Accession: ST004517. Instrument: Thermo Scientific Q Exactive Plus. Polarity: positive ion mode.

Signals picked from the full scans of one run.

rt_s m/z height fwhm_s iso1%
860 564.4022 4.7e5 6 66
861 471.3281 3.9e6 3 -
861 790.5861 2.1e6 6 41
861 438.3416 1.9e6 3 25
861 495.3880 1.9e6 3 -
861 734.4666 8.9e5 3 47
861 557.4129 8.7e5 9 85
861 540.4447 8.4e5 4 -
861 333.1504 7.9e5 2 -
861 341.2657 4.1e6 4 18
861 591.3163 4.0e6 3 37
861 746.5604 3.9e6 5 42
861 570.4200 1.7e6 3 37
861 496.4194 1.4e6 3 -
861 613.2985 1.3e6 3 36
861 922.6655 7.4e5 3 -
861 472.8275 7.3e5 3 -
861 498.3623 6.1e5 14 -
861 364.3414 5.2e5 3 -
862 876.6233 1.4e6 8 44
862 690.4402 8.6e5 3 55
862 470.3110 6.8e5 3 -
862 542.3890 5.5e5 6 52
862 751.5158 4.7e5 4 -
862 707.4902 4.4e5 5 -
863 427.3023 3.2e6 3 23
863 526.3938 2.6e6 3 19
863 878.6378 1.7e6 4 45
863 450.8147 1.2e6 3 37
863 535.3988 1.1e6 9 55
863 439.8237 9.6e5 3 42
863 450.3786 5.0e5 6 -
864 646.4144 1.2e6 3 47
864 394.3155 5.4e5 3 -
864 834.6128 3.1e6 3 48
864 482.3678 2.8e6 4 26
864 426.3235 2.5e6 3 49
864 428.8014 1.2e6 3 49
864 417.8103 8.5e5 3 -
864 242.2475 6.6e5 3 -
865 602.3885 1.2e6 3 36
865 383.2762 9.1e5 3 -
866 383.3649 6.8e5 6 29
866 447.3291 5.2e5 3 46
866 795.5427 4.6e5 4 -
867 438.3420 3.2e6 3 24
867 513.3866 8.7e5 10 59
868 558.3627 1.6e6 3 35
868 275.2579 1.1e6 3 18
868 297.2398 9.9e5 3 -
868 420.2140 5.3e5 3 -
868 82.9502 5.0e5 3 -
868 334.2948 1.1e6 3 -
868 751.5166 6.6e5 4 40
869 613.2987 2.6e6 4 37
869 394.3157 1.4e6 3 22
869 452.3572 6.0e5 6 23
869 484.4716 5.6e5 11 35
869 656.4927 5.5e5 4 -
869 590.3084 5.4e5 9 -
869 696.4989 4.6e5 8 73
870 707.4903 1.7e6 3 36
870 492.3623 5.2e5 3 72
871 540.4094 5.8e5 11 38
872 663.4646 2.1e6 3 35
872 514.3363 1.1e6 4 33
872 470.3498 9.2e5 5 69
872 612.4669 8.6e5 4 -
872 519.2918 5.1e5 3 -
872 144.9819 3.2e6 26 5
872 448.3368 1.2e6 3 35
872 483.3613 7.0e5 10 -
872 496.3833 6.7e5 10 -
873 619.4379 2.7e6 4 36
873 493.8508 1.2e6 10 50
873 700.5190 8.2e5 3 -
873 597.4561 5.5e5 4 -
873 628.4617 5.4e5 4 37
873 311.1636 5.0e5 2 -
874 652.4730 5.0e5 10 32
875 548.2992 4.0e6 3 39
875 531.2727 2.2e6 3 36
875 656.4926 1.6e6 4 35
875 482.8598 1.2e6 10 18
875 576.3307 6.7e5 3 36
876 575.4116 3.7e6 4 32
876 553.4295 1.1e6 3 26
876 584.4353 9.0e5 3 30
876 790.5864 8.0e5 4 48
876 598.4875 4.9e5 3 34
876 445.3665 4.7e5 5 28
877 612.4669 2.9e6 3 30
877 746.5605 1.7e6 3 42
877 477.8590 4.5e5 6 -
878 702.5345 4.1e6 3 38
878 490.3651 2.1e6 7 59
878 540.4091 2.0e6 3 33
878 509.4036 1.9e6 4 33
878 554.4615 1.1e6 4 -
878 608.4463 7.4e5 8 90
878 630.4590 6.6e5 9 77
878 85.1001 5.0e5 9 -
878 707.4902 4.7e5 3 -
879 256.2631 1.6e6 3 -
879 492.8431 5.8e5 7 51
879 543.3965 4.6e5 3 53
880 465.3778 2.3e6 4 31
880 510.4354 1.3e6 5 28
880 496.3833 2.1e6 3 24
880 527.3839 1.0e6 10 56
880 586.4330 8.6e5 8 67
880 521.3832 6.9e5 4 71
880 628.4616 4.8e5 3 -
881 421.3515 3.7e6 4 25
881 466.4093 1.6e6 4 26
881 529.3701 7.4e5 3 -
881 619.4378 6.8e5 4 -
882 575.4117 1.5e6 3 35
882 934.6649 1.0e6 7 58
882 584.4355 6.3e5 4 -
882 478.8275 6.1e5 6 48
882 467.8366 5.6e5 6 52
882 848.6287 5.1e5 5 44
883 476.3497 1.7e6 7 59
883 499.3704 1.5e6 4 50
883 452.3574 1.3e6 4 26
883 485.3439 1.2e6 3 26
883 564.4201 8.2e5 9 64
883 804.6028 7.5e5 6 46
884 477.3574 2.0e6 4 53
884 663.4522 8.0e5 26 51
884 475.3418 6.5e5 5 45
884 399.3075 3.1e6 3 23
884 377.3256 2.8e6 5 23
884 680.4790 9.3e5 26 53
884 540.4094 8.3e5 3 31
884 422.3833 4.6e5 5 27
885 436.3628 3.7e6 3 24
885 455.3447 1.5e6 4 50
885 441.3181 9.7e5 3 23
886 496.3837 1.3e6 3 -
887 685.4345 8.4e5 10 46
887 464.3577 5.6e5 3 -
888 848.6293 7.1e5 3 43
888 392.3366 8.7e5 3 -
888 452.3576 8.6e5 3 25
888 542.4068 5.3e5 11 61
889 804.6030 7.9e5 3 42
891 333.2996 2.5e6 4 19
891 350.3262 1.7e6 4 18
891 760.5768 1.6e6 3 44
891 355.2815 9.0e5 4 21
892 316.2844 1.9e6 3 18
893 716.5503 3.7e6 3 40
894 520.3937 4.2e6 9 57
894 698.4976 6.3e5 8 47
894 511.8807 6.2e5 10 52
896 522.8714 7.0e5 9 58
897 336.2891 4.3e6 3 22
897 519.3861 1.4e6 8 59
897 297.2784 5.5e5 3 -
897 633.4533 6.0e5 4 39
898 626.4822 5.4e5 3 38
899 589.4272 1.4e6 4 34
899 369.2969 8.5e5 3 20
899 556.4044 8.1e5 9 65
899 554.4252 5.1e5 3 25
899 659.4800 5.0e5 9 80
900 505.3703 2.7e6 7 54
900 582.4561 9.2e5 4 31
900 637.4670 5.3e5 9 72
901 545.4009 2.2e6 4 31
901 504.3625 8.6e5 6 53
901 615.4540 6.2e5 10 58
901 226.1798 4.6e5 3 -
902 538.4301 1.0e6 5 31
904 501.3751 2.8e6 3 28
904 556.5290 1.3e6 14 34
904 593.4409 5.4e5 10 62
905 494.4043 8.8e5 4 31
906 457.3492 1.5e6 4 26
908 450.3782 4.5e5 3 27
910 328.3208 1.3e6 3 21
910 308.2946 6.8e5 3 21
914 512.5026 3.6e6 13 36
914 427.3562 3.5e6 3 32
914 485.3590 2.5e6 3 32
914 384.3464 1.8e6 4 24
914 445.3666 1.7e6 3 30
914 408.3676 1.5e6 5 25
914 406.3284 1.4e6 4 25
914 338.3411 6.9e5 4 24
914 463.3771 6.8e5 3 32
914 413.3229 5.4e5 4 23
916 730.5656 6.4e5 4 42
916 548.9085 5.4e5 5 -
917 549.4142 2.5e6 5 58
917 534.3910 1.3e6 5 60
917 548.4068 8.8e5 5 -
917 533.3834 5.9e5 3 60
